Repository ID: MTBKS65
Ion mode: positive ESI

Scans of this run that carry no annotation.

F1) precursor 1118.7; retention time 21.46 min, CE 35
m/z	интенсивность
897.7	595
1042.8	999
1060.8	638
1074.3	686
1078.5	361
1100.4	726

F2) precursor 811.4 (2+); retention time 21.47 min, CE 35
m/z	интенсивность
308.2	36
666.1	166
667.0	48
680.1	728
681.0	136
722.7	196
723.5	46
727.7	62
736.3	637
737.0	999
738.0	60
787.8	96
788.5	261
793.6	137
801.7	75
994.5	56
995.4	37
1065.4	98
1066.5	51
1164.6	260
1165.5	178
1166.5	74
1221.5	107
1222.6	73

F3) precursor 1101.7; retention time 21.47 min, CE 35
m/z	интенсивность
339.2	51
485.3	160
486.3	67
504.3	36
607.3	101
647.3	247
665.3	999
745.2	35
891.4	54
892.4	60
970.5	38
988.3	40
1043.3	175
1083.7	239

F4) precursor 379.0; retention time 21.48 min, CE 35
m/z	интенсивность
310.0	364
311.0	999

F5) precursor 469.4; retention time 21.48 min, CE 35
m/z	интенсивность
177.1	79
219.1	111
244.1	38
302.1	54
307.2	110
308.3	90
309.0	122
310.2	999
340.2	43
356.9	53
365.2	85
369.6	45
377.0	66
394.4	73
397.3	77
399.5	96
403.4	52
405.0	85
406.3	56
408.8	157
412.9	86
425.2	95
426.1	49
434.0	56
442.3	45
450.9	269
451.6	107
453.9	90

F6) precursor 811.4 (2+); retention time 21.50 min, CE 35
m/z	интенсивность
666.1	136
667.0	43
680.2	561
681.0	147
722.8	118
727.5	33
736.7	999
737.5	271
787.8	70
788.6	222
793.5	104
794.5	34
802.2	32
994.5	34
1065.4	55
1066.5	44
1164.6	108
1165.6	154
1166.6	36
1221.7	50
1222.6	44

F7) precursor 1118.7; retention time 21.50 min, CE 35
m/z	интенсивность
642.6	999
680.2	134
1003.7	378
1100.9	892

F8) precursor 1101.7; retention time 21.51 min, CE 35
m/z	интенсивность
339.2	46
485.3	168
486.3	98
504.3	41
514.3	35
598.3	30
607.3	103
632.2	30
647.4	327
664.7	77
665.3	999
891.4	96
892.5	71
970.5	73
988.6	35
1043.4	220
1073.4	50
1083.6	302

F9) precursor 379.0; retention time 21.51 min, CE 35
m/z	интенсивность
310.0	335
311.0	999

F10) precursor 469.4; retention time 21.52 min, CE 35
m/z	интенсивность
303.0	31
308.1	101
309.0	235
310.1	999
325.4	30
339.9	40
433.2	36
451.4	104
452.6	48
455.0	46
460.1	70

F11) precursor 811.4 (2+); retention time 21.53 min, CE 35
m/z	интенсивность
308.2	35
665.9	69
666.5	83
679.8	321
680.6	371
722.7	139
723.5	42
736.6	999
737.5	239
788.2	203
789.1	42
793.6	98
801.7	52
1065.6	91
1066.5	52
1164.6	155
1165.6	127
1166.6	45
1221.6	73
1222.6	52

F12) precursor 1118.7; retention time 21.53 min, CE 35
m/z	интенсивность
595.7	252
649.6	361
679.4	445
691.4	269
877.2	439
901.8	329
923.7	411
960.5	506
1021.8	999

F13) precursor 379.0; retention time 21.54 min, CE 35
m/z	интенсивность
309.9	323
310.9	999

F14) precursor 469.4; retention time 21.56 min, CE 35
m/z	интенсивность
308.1	109
309.2	225
310.1	999

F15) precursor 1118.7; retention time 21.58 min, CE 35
m/z	интенсивность
609.4	245
634.0	697
773.3	999
977.6	979
1020.8	226
1064.4	423
1075.3	527
1082.7	826

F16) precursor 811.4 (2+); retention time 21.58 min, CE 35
m/z	интенсивность
666.5	72
679.9	104
680.5	353
722.8	135
727.8	32
728.6	34
736.8	999
738.0	43
788.5	170
793.3	60
794.1	46
801.9	37
1065.4	48
1066.6	58
1164.5	64
1165.5	99
1166.5	48
1221.5	48
1222.5	39

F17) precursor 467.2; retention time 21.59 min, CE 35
m/z	интенсивность
308.1	999

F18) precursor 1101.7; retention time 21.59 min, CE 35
m/z	интенсивность
339.3	73
391.2	34
485.3	183
486.3	83
504.3	31
514.3	39
598.4	37
607.3	93
632.3	32
647.3	356
665.2	999
891.5	101
892.4	55
970.5	76
988.4	56
1043.4	186
1083.6	324

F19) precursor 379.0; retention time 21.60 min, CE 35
m/z	интенсивность
309.9	290
310.9	999

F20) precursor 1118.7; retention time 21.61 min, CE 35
m/z	интенсивность
499.5	150
503.5	57
814.8	240
897.2	66
905.6	322
936.1	128
1043.0	805
1068.9	313
1071.0	109
1074.7	95
1077.4	52
1098.7	999
1111.5	200

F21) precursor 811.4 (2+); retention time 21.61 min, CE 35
m/z	интенсивность
308.2	35
456.2	31
666.1	202
666.9	62
680.1	883
681.0	224
722.7	229
723.5	50
728.1	69
736.3	835
736.9	999
737.6	319
788.1	272
789.0	91
793.2	90
794.1	77
801.8	79
994.4	82
995.5	41
1065.5	127
1066.5	89
1164.5	231
1165.5	199
1166.6	51
1221.5	96
1222.6	103
1223.6	44

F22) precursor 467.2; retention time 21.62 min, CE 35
m/z	интенсивность
308.1	999

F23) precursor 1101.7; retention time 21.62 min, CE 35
m/z	интенсивность
339.2	69
485.3	167
486.2	77
504.2	50
514.3	38
536.3	30
607.3	87
647.3	334
665.3	999
891.4	60
892.4	59
970.5	79
988.6	39
1043.4	205
1073.6	35
1083.7	336

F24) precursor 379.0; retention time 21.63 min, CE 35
m/z	интенсивность
310.0	317
311.0	999

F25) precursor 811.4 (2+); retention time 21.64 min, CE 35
m/z	интенсивность
665.9	77
666.6	84
679.8	252
680.5	328
722.6	156
727.8	40
736.6	999
737.4	230
788.3	157
789.0	41
793.2	79
794.0	53
801.8	58
994.5	43
1065.6	68
1066.5	33
1164.5	139
1165.6	114
1166.6	35
1221.5	45
1222.6	47

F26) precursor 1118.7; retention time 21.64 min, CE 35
m/z	интенсивность
498.7	325
501.4	350
582.6	147
665.5	233
838.1	114
933.0	408
1095.9	999
1100.6	147

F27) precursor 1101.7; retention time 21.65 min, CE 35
m/z	интенсивность
339.2	59
485.4	186
486.3	67
504.3	50
514.3	46
607.3	92
632.3	35
647.4	234
665.3	999
745.2	40
891.3	63
892.4	65
970.5	59
988.4	46
1043.4	194
1083.6	269

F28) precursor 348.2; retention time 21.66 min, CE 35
m/z	интенсивность
157.1	44
158.2	38
174.2	167
175.2	41
201.2	393
273.1	484
288.2	74
299.1	31
317.1	999
330.2	745
331.3	401

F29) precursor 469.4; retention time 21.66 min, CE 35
m/z	интенсивность
308.2	147
309.2	296
310.2	999
405.4	40
451.3	57

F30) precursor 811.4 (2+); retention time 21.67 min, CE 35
m/z	интенсивность
665.9	71
666.6	83
679.8	150
680.5	449
681.5	31
722.7	127
723.5	42
736.8	999
737.5	215
788.2	148
788.9	72
793.6	108
994.5	41
995.6	30
1065.5	49
1066.5	64
1164.6	123
1165.6	140
1166.5	50
1221.6	53
1222.6	79

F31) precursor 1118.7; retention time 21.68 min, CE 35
m/z	интенсивность
737.2	582
785.6	637
809.6	998
976.8	999

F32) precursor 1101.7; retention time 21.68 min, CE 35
m/z	интенсивность
339.1	62
485.3	205
486.3	59
504.2	57
514.2	37
607.3	95
647.3	274
665.2	999
745.3	33
891.4	55
892.0	31
892.6	42
970.4	49
988.4	36
1043.4	198
1083.6	317

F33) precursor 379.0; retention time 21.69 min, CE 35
m/z	интенсивность
310.0	326
311.0	999

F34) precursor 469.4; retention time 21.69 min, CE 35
m/z	интенсивность
161.0	32
181.1	42
258.3	30
307.9	92
309.2	402
310.1	999
312.0	51
340.0	56
349.0	31
364.0	32
425.0	32
428.1	45
447.8	37
451.1	115

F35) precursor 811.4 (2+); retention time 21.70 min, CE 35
m/z	интенсивность
666.1	149
667.0	30
680.1	509
681.0	81
722.6	127
723.5	48
727.7	35
736.6	999
737.5	215
788.2	155
788.9	50
793.2	94
794.1	58
801.8	51
994.4	41
1065.4	65
1066.5	55
1164.6	158
1165.6	116
1166.7	43
1221.6	72
1222.6	48

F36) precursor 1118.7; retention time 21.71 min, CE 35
m/z	интенсивность
666.4	999
761.2	149
940.1	214
980.0	539
1056.4	730
1072.1	916

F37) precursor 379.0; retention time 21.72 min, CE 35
m/z	интенсивность
310.1	428
311.0	999

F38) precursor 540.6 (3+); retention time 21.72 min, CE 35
m/z	интенсивность
253.2	241
308.2	566
330.3	175
379.0	207
384.1	182
439.3	327
456.2	168
459.1	247
478.1	140
482.4	88
496.5	61
523.3	122
525.4	86
540.6	202
558.8	175
582.6	999
627.4	155
683.4	307
801.5	341
808.4	534

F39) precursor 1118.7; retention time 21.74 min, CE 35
m/z	интенсивность
363.3	305
488.0	427
616.4	999
682.4	449
932.1	833
1100.6	235

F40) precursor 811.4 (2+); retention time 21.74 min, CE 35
m/z	интенсивность
666.2	128
680.1	497
681.0	91
722.6	126
727.7	43
736.6	999
737.5	141
787.9	96
788.6	110
793.1	78
801.8	56
994.4	35
1065.5	74
1066.4	44
1164.6	152
1165.6	109
1166.5	37
1221.6	65
1222.6	61

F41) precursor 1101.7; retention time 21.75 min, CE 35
m/z	интенсивность
339.2	48
391.3	36
485.3	171
486.2	79
504.3	31
514.4	36
607.3	72
632.4	32
647.2	303
665.2	999
745.3	31
891.4	49
892.4	65
970.4	53
988.4	48
1043.4	187
1083.6	276

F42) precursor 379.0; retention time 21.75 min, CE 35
m/z	интенсивность
310.0	285
311.0	999

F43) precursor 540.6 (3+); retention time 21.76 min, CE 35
m/z	интенсивность
221.8	616
327.5	181
408.2	207
409.4	382
449.1	408
473.7	259
495.3	537
498.3	450
522.3	232
523.4	499
525.1	999
736.2	855

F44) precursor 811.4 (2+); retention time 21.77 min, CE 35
m/z	интенсивность
666.1	111
666.9	36
680.1	509
680.9	104
722.7	106
723.6	33
736.6	999
737.5	305
788.2	190
789.0	60
793.2	57
794.0	70
802.2	40
994.4	31
995.4	43
1065.6	53
1066.5	57
1164.5	139
1165.6	167
1166.7	52
1221.6	48
1222.7	79

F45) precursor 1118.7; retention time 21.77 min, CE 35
m/z	интенсивность
975.4	999
978.0	319
981.2	487
1089.0	782

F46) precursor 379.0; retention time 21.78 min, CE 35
m/z	интенсивность
309.9	311
310.9	999

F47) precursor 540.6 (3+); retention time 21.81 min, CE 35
m/z	интенсивность
335.8	57
384.5	64
428.5	32
479.2	42
491.7	106
495.8	49
498.5	39
509.7	136
517.4	40
522.8	87
524.5	46
555.4	68
736.5	999
985.3	41

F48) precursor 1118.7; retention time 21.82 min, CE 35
m/z	интенсивность
497.4	101
676.4	364
810.0	430
919.4	337
956.6	445
976.9	999
1074.5	206
1098.7	115

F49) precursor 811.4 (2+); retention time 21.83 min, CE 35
m/z	интенсивность
666.2	110
667.0	33
680.2	441
681.0	140
722.8	117
727.7	31
728.5	31
736.8	999
737.5	158
788.2	170
789.0	78
794.0	44
802.1	43
995.5	33
1065.6	56
1066.6	67
1164.6	119
1165.5	126
1166.6	44
1221.6	32
1222.6	55

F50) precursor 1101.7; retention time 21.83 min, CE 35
m/z	интенсивность
357.4	30
485.3	146
486.3	96
504.3	37
607.4	110
619.5	34
632.4	49
647.3	278
665.3	999
875.2	38
891.5	84
892.5	60
970.6	61
988.4	39
1043.4	180
1083.6	297

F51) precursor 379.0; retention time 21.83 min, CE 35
m/z	интенсивность
310.0	325
311.0	999
